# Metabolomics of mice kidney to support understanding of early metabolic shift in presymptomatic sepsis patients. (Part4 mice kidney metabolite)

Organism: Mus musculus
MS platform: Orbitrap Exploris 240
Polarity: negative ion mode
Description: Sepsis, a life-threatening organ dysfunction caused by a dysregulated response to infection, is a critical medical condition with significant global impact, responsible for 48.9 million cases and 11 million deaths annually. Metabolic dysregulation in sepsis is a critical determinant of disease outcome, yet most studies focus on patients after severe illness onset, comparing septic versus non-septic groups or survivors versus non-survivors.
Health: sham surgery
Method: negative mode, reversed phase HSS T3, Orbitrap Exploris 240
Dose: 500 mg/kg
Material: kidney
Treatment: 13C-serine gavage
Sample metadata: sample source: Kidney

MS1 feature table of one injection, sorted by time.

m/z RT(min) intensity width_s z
444.196 6.70 2.0e5 3 -
487.109 6.70 2.0e5 3 -
409.092 6.70 1.6e5 3 -
373.115 6.70 1.4e5 3 -
458.262 6.70 1.1e5 3 -
572.255 6.70 1.0e5 3 -
440.035 6.70 1.0e5 2 -
436.111 6.70 1.0e5 3 -
283.084 6.70 9.1e4 3 -
387.225 6.70 8.2e4 3 -
494.240 6.70 7.3e4 3 -
791.907 6.70 6.9e4 3 2
259.028 6.70 5.9e4 3 -
492.160 6.70 5.6e4 3 -
572.308 6.70 4.7e4 3 -
428.252 6.71 1.8e5 3 1
334.123 6.71 1.3e5 4 -
503.179 6.71 9.9e4 3 -
627.297 6.71 9.3e4 3 -
549.283 6.71 8.2e4 3 -
530.247 6.71 8.1e4 3 -
425.163 6.71 6.4e4 3 -
576.301 6.71 5.3e4 3 -
676.295 6.73 1.4e5 3 -
373.209 6.73 1.2e5 3 -
521.335 6.73 1.1e5 3 -
415.220 6.73 8.4e4 5 -
685.390 6.74 1.5e5 3 -
285.171 6.74 1.2e5 3 -
518.335 6.74 1.1e5 2 -
405.251 6.74 7.8e4 3 -
797.416 6.74 7.0e4 3 1
589.795 6.74 5.2e4 3 -
573.326 6.74 5.1e4 3 -
259.130 6.75 3.7e5 3 -
371.230 6.75 2.6e5 3 -
350.172 6.75 2.5e5 3 -
364.188 6.75 1.7e5 5 -
207.012 6.75 8.9e4 3 -
486.258 6.75 8.0e4 3 -
225.008 6.75 6.9e4 7 -
384.156 6.75 5.7e4 3 -
490.184 6.75 5.0e4 3 -
243.135 6.76 4.0e5 3 1
334.177 6.76 2.1e5 3 -
492.196 6.76 1.9e5 3 1
414.180 6.76 1.7e5 3 1
424.209 6.76 1.0e5 3 -
320.162 6.76 8.7e4 3 -
452.238 6.76 8.3e4 3 -
357.128 6.76 8.3e4 3 -
374.222 6.76 7.2e4 3 -
158.082 6.76 7.0e4 6 -
378.203 6.76 6.9e4 3 -
598.300 6.76 6.7e4 2 -
300.136 6.76 6.5e4 3 -
403.200 6.76 5.9e4 6 -
641.313 6.76 5.7e4 3 -
384.250 6.76 5.7e4 3 -
537.187 6.76 5.3e4 3 -
441.199 6.76 5.1e4 6 -
448.170 6.76 4.9e4 4 -
391.149 6.77 3.7e5 3 1
345.143 6.77 1.9e5 3 -
377.081 6.77 1.7e5 3 -
521.299 6.77 1.4e5 3 -
413.131 6.77 1.3e5 3 -
402.021 6.77 1.3e5 3 -
656.367 6.77 1.1e5 3 -
379.081 6.77 9.6e4 3 -
792.415 6.77 8.7e4 3 -
418.084 6.77 7.9e4 3 -
367.051 6.77 7.0e4 3 -
389.186 6.77 6.8e4 3 -
404.017 6.77 6.7e4 3 -
403.028 6.77 5.8e4 3 -
445.068 6.77 5.8e4 3 -
420.083 6.77 5.6e4 3 -
362.133 6.77 5.5e4 3 -
168.989 6.77 5.2e4 5 -
628.245 6.78 2.2e5 3 1
550.229 6.78 1.7e5 3 1
600.232 6.78 1.2e5 3 -
560.257 6.78 9.8e4 3 -
577.247 6.78 8.9e4 3 -
455.206 6.78 7.5e4 5 -
612.338 6.78 7.2e4 3 -
474.186 6.78 6.5e4 3 -
419.230 6.78 4.9e4 3 -
533.223 6.79 1.5e5 3 -
159.066 6.79 1.2e5 5 -
677.424 6.79 1.1e5 3 1
528.315 6.79 9.5e4 3 -
115.076 6.79 8.9e4 3 -
457.267 6.79 7.2e4 2 -
465.235 6.79 6.3e4 4 -
482.226 6.79 6.3e4 3 -
903.972 6.79 5.1e4 3 -
470.335 6.79 4.8e4 3 -
399.261 6.80 2.7e5 6 1
445.267 6.80 2.6e5 3 -
314.172 6.80 2.2e5 3 -
462.257 6.80 2.1e5 3 1
344.219 6.80 1.7e5 3 -
428.165 6.80 1.3e5 3 -
458.244 6.80 8.6e4 3 -
458.212 6.80 7.7e4 3 -
780.887 6.80 6.7e4 3 2
506.212 6.80 6.5e4 3 -
364.201 6.81 3.6e5 3 1
391.220 6.81 1.9e5 3 -
392.219 6.81 1.8e5 3 1
378.167 6.81 1.1e5 3 -
192.067 6.81 9.0e4 3 -
461.089 6.81 7.6e4 3 -
396.210 6.81 5.0e4 3 -
434.226 6.81 4.8e4 6 -
837.458 6.82 1.5e5 3 2
485.223 6.82 1.1e5 5 -
503.252 6.82 8.2e4 3 -
271.064 6.82 6.7e4 3 -
616.262 6.82 6.1e4 4 -
407.206 6.82 5.3e4 5 -
606.388 6.84 1.9e5 5 1
428.202 6.84 1.7e5 3 -
437.217 6.84 9.9e4 5 -
467.210 6.84 9.4e4 3 -
439.235 6.84 9.3e4 3 -
433.257 6.84 8.8e4 2 -
236.979 6.84 6.8e4 5 -
350.185 6.84 5.8e4 4 -
331.036 6.84 5.5e4 3 -
204.070 6.85 2.4e5 3 -
499.239 6.85 2.4e5 3 1
472.267 6.85 1.9e5 3 -
515.234 6.85 1.6e5 5 1
592.372 6.85 1.6e5 2 -
646.349 6.85 1.4e5 3 2
545.226 6.85 1.2e5 3 1
431.251 6.85 1.1e5 3 -
241.108 6.85 1.1e5 3 -
170.082 6.85 1.0e5 3 -
472.227 6.85 7.1e4 7 -
247.119 6.85 7.1e4 3 -
387.225 6.85 6.4e4 3 -
431.233 6.85 6.3e4 3 -
394.212 6.85 5.8e4 7 -
606.302 6.85 5.7e4 3 -
543.315 6.85 5.5e4 6 -
401.241 6.86 1.9e5 4 1
421.222 6.86 1.6e5 3 -
230.140 6.86 1.5e5 3 -
385.246 6.86 1.4e5 3 -
578.356 6.86 1.3e5 3 1
663.409 6.86 1.1e5 3 -
448.242 6.86 9.7e4 3 -
406.084 6.86 8.9e4 3 -
594.330 6.86 6.7e4 3 -
440.219 6.86 5.1e4 3 -
533.294 6.87 4.0e5 3 1
748.462 6.87 3.3e5 3 -
412.049 6.87 3.0e5 5 -
529.281 6.87 2.3e5 3 1
415.256 6.87 2.1e5 3 1
391.149 6.87 1.9e5 5 1
340.224 6.87 1.6e5 3 -
377.081 6.87 1.4e5 5 1
529.249 6.87 1.3e5 3 -
462.186 6.87 9.5e4 5 -
384.169 6.87 7.9e4 5 -
451.234 6.87 7.5e4 6 -
311.943 6.87 6.0e4 3 -
542.244 6.87 5.7e4 5 -
500.309 6.87 5.5e4 3 -
654.236 6.87 5.5e4 3 -
693.420 6.87 5.1e4 3 -
102.934 6.87 4.8e4 5 -
167.035 6.88 2.0e5 3 -
516.268 6.88 1.6e5 3 1
345.143 6.88 1.3e5 5 -
172.098 6.88 1.2e5 3 -
429.236 6.88 1.0e5 3 -
443.251 6.88 8.6e4 3 -
217.108 6.88 8.6e4 3 -
413.131 6.88 8.6e4 5 1
525.255 6.88 7.5e4 3 -
131.071 6.88 6.4e4 9 -
394.198 6.88 6.2e4 6 -
418.084 6.88 5.9e4 4 -
420.083 6.88 5.7e4 3 -
614.302 6.88 5.4e4 3 -
371.230 6.89 2.6e5 5 1
521.298 6.89 1.4e5 3 -
703.869 6.89 7.2e4 3 -
672.809 6.89 5.0e4 3 -
289.141 6.90 3.7e5 3 1
357.214 6.90 3.4e5 5 1
314.209 6.90 3.2e5 5 -
330.204 6.90 2.9e5 5 1
357.128 6.90 2.1e5 3 -
243.135 6.90 1.8e5 4 -
214.108 6.90 1.2e5 4 -
198.114 6.90 9.7e4 3 -
444.197 6.90 8.3e4 6 -
722.345 6.90 8.2e4 3 2
883.427 6.90 7.6e4 3 2
456.284 6.90 6.8e4 7 -
279.112 6.90 6.4e4 3 -
387.204 6.90 5.8e4 3 -
189.077 6.90 5.3e4 4 -
350.151 6.90 5.2e4 3 -
454.267 6.91 2.6e5 3 1
642.333 6.91 2.2e5 3 -
528.341 6.91 1.8e5 2 -
564.317 6.91 1.7e5 3 -
628.404 6.91 8.6e4 3 -
574.346 6.91 8.3e4 3 1
566.315 6.91 6.9e4 3 -
516.246 6.91 5.9e4 5 -
587.323 6.91 5.6e4 3 -
501.197 6.91 5.3e4 3 -
533.238 6.91 4.9e4 3 -
617.314 6.92 3.2e5 3 -
516.286 6.92 3.2e5 3 1
206.082 6.92 1.8e5 3 -
159.066 6.92 1.2e5 3 -
456.063 6.92 1.1e5 3 -
648.292 6.92 1.1e5 3 -
650.814 6.92 1.1e5 3 -
726.308 6.92 9.1e4 3 -
146.961 6.92 8.6e4 146 -
392.183 6.92 7.2e4 3 -
446.034 6.92 4.7e4 3 -
358.198 6.93 3.1e5 4 1
626.352 6.93 2.1e5 3 1
348.193 6.93 2.0e5 5 1
740.345 6.93 1.9e5 3 -
430.159 6.93 1.6e5 3 -
405.214 6.93 1.5e5 5 1
372.214 6.93 1.5e5 6 1
662.329 6.93 1.2e5 3 -
461.089 6.93 1.2e5 3 -
689.348 6.93 9.8e4 3 -
340.224 6.93 9.4e4 3 -
744.360 6.93 8.0e4 3 -
474.189 6.93 6.6e4 3 -
384.155 6.93 5.5e4 3 -
274.166 6.95 1.5e5 3 -
747.354 6.95 1.3e5 3 -
529.249 6.95 1.3e5 3 -
547.239 6.95 1.0e5 3 -
201.113 6.95 6.5e4 3 -
683.844 6.95 5.3e4 3 -
469.223 6.95 5.1e4 3 -
527.321 6.95 5.1e4 5 -
558.216 6.95 5.1e4 5 -
433.246 6.96 2.8e5 3 1
653.801 6.96 1.5e5 3 2
384.175 6.96 1.4e5 3 -
839.421 6.96 1.3e5 3 2
428.199 6.96 1.2e5 6 1
506.212 6.96 1.2e5 3 -
406.198 6.96 1.2e5 3 -
333.178 6.96 8.0e4 3 -
306.159 6.96 6.2e4 3 -
475.258 6.96 5.6e4 3 -
270.182 6.96 5.6e4 3 -
789.385 6.96 5.0e4 3 -
378.203 6.97 3.5e5 3 1
429.236 6.97 2.8e5 3 -
362.209 6.97 1.7e5 5 -
563.234 6.97 1.1e5 3 -
433.192 6.97 1.1e5 2 -
492.196 6.97 1.0e5 3 -
438.224 6.97 9.7e4 3 -
660.337 6.97 8.0e4 3 2
514.325 6.97 5.8e4 3 -
487.306 6.97 5.5e4 3 -
565.322 6.97 5.4e4 5 -
459.282 6.98 3.6e5 3 1
449.255 6.98 3.3e5 3 1
413.277 6.98 2.8e5 4 1
344.219 6.98 2.6e5 6 1
476.273 6.98 2.3e5 3 1
364.188 6.98 1.5e5 3 -
549.218 6.98 1.2e5 3 -
867.459 6.98 1.1e5 3 -
245.096 6.98 1.0e5 3 -
406.234 6.98 9.0e4 7 1
435.224 6.98 8.8e4 3 -
458.212 6.98 8.1e4 5 -
471.203 6.98 8.1e4 3 -
389.162 6.98 8.1e4 3 -
472.260 6.98 7.5e4 3 1
391.199 6.98 6.5e4 3 -
236.093 6.99 2.5e5 3 -
586.382 6.99 7.0e4 3 -
456.233 7.00 3.2e5 3 1
334.177 7.00 2.2e5 3 -
127.076 7.00 1.6e5 3 -
752.335 7.00 1.6e5 3 2
318.192 7.00 1.3e5 3 -
378.217 7.00 1.2e5 3 -
401.220 7.00 1.1e5 3 -
676.316 7.00 1.0e5 3 -
684.357 7.00 9.7e4 3 1
726.405 7.00 9.2e4 3 -
399.261 7.00 8.8e4 5 -
199.043 7.00 8.5e4 3 -
405.235 7.00 8.0e4 3 -
303.135 7.00 7.9e4 3 -
196.025 7.00 7.9e4 3 -
195.066 7.00 7.5e4 3 -
240.085 7.00 6.0e4 3 -
317.020 7.00 5.0e4 3 -
244.985 7.01 2.1e5 5 -
350.151 7.01 2.0e5 3 -
180.989 7.01 9.7e4 5 -
429.272 7.01 8.7e4 3 -
443.288 7.01 7.9e4 4 -
103.040 7.01 7.2e4 3 -
111.082 7.01 6.0e4 2 -
519.207 7.02 1.3e5 3 -
529.250 7.02 1.2e5 3 -
441.191 7.02 8.9e4 3 -
595.346 7.02 8.0e4 2 -
415.256 7.02 7.8e4 3 -
958.520 7.02 5.8e4 3 -
468.210 7.02 5.7e4 3 -
485.187 7.02 5.2e4 3 -
137.024 7.02 5.0e4 4 -
660.808 7.04 1.3e5 3 2
439.293 7.04 9.8e4 3 -
408.214 7.04 5.1e4 3 -
243.124 7.04 4.7e4 5 -
488.205 7.05 2.3e5 3 1
410.188 7.05 6.8e4 3 -
559.242 7.05 6.2e4 6 1
334.036 7.05 4.9e4 3 -
157.087 7.06 7.4e4 4 -
376.224 7.07 1.5e5 5 1
217.108 7.07 9.2e4 3 -
514.325 7.07 8.4e4 3 -
497.335 7.07 7.0e4 3 -
392.183 7.07 6.9e4 3 -
487.306 7.07 6.9e4 3 -
285.080 7.07 6.6e4 3 -
463.220 7.07 5.4e4 4 -
598.250 7.07 5.0e4 4 -
405.215 7.08 1.4e5 3 1
398.172 7.08 6.5e4 3 -
364.188 7.08 5.0e4 3 -
825.419 7.09 2.9e5 3 2
230.986 7.09 1.1e5 3 -
255.087 7.09 8.6e4 3 -
182.989 7.09 7.6e4 10 -
441.308 7.09 7.5e4 3 -
348.193 7.09 7.2e4 3 -
470.299 7.09 6.4e4 4 -
584.291 7.09 6.2e4 5 -
506.275 7.09 5.1e4 3 -
754.406 7.09 5.0e4 3 2
561.255 7.10 3.2e5 3 1
483.238 7.10 2.1e5 3 1
493.267 7.10 2.0e5 3 1
144.045 7.10 1.9e5 3 -
378.203 7.10 1.7e5 3 -
510.257 7.10 1.3e5 3 -
447.261 7.10 1.2e5 4 1
506.245 7.10 5.9e4 4 1
516.305 7.10 5.1e4 4 -
261.134 7.11 3.1e5 3 1
227.093 7.11 3.0e5 3 1
184.098 7.11 1.2e5 3 -
578.280 7.11 8.5e4 3 -
588.306 7.11 5.5e4 3 -
656.295 7.12 9.4e4 3 -
696.893 7.12 5.6e4 3 -
605.299 7.12 5.4e4 3 -
619.297 7.13 1.6e5 3 -
541.284 7.13 1.4e5 5 1
505.304 7.13 1.1e5 3 -
556.335 7.13 8.2e4 3 -
568.299 7.13 8.1e4 3 -
303.138 7.13 6.6e4 3 -
843.902 7.13 6.1e4 3 2
443.288 7.15 9.4e4 3 -
350.981 7.15 7.6e4 3 -
352.978 7.15 5.5e4 3 -
486.207 7.16 1.1e5 3 -
243.124 7.16 6.0e4 3 -
356.255 7.17 3.3e5 8 1
498.330 7.17 2.3e5 3 -
470.249 7.17 1.0e5 7 -
343.140 7.17 4.8e4 3 -
216.124 7.18 3.1e5 3 -
490.217 7.18 1.5e5 3 -
832.426 7.18 8.5e4 3 2
218.131 7.18 5.8e4 3 -
151.113 7.18 5.8e4 3 -
